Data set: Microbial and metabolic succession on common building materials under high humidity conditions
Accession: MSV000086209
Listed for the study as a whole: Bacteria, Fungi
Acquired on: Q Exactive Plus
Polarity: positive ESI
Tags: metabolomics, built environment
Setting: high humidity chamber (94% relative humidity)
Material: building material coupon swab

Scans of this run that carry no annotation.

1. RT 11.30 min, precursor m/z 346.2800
75.027:100 93.037:30 117.073:33 230.211:7 286.219:53 287.221:7 304.229:81 305.232:12

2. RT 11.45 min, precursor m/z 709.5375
315.886:6 353.264:100 379.274:44 446.293:8 528.867:8 589.844:8 691.526:14

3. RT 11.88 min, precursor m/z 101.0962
59.061:100 74.097:16 94.882:11

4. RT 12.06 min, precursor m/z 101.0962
50.637:16 58.066:23 59.061:100 79.835:14 88.132:21 90.020:19 92.447:18

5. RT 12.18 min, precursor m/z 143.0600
69.045:39 75.027:10 86.081:5 143.063:100

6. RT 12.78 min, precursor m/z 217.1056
111.044:12 111.117:8 155.070:33 173.081:28 217.104:100

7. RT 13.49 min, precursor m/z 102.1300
58.066:7 74.097:14 91.875:3 102.128:100

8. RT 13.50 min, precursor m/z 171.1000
72.045:6 89.071:12 148.809:10 171.099:100

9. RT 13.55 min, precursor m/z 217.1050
63.916:4 83.050:5 111.044:13 155.070:11 173.080:8 217.104:100

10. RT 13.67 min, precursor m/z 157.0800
50.888:3 57.774:3 62.403:3 71.852:3 75.503:4 90.020:4 95.268:4 113.894:4 157.083:100

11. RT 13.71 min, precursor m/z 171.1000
60.033:6 64.050:5 69.070:6 72.045:10 89.071:17 101.009:6 111.081:9 133.881:6 136.827:6 148.814:7 171.099:100

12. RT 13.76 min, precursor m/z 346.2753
75.027:100 93.037:33 117.073:22 230.210:5 242.229:5 286.219:40 287.221:7 304.229:66 305.231:11
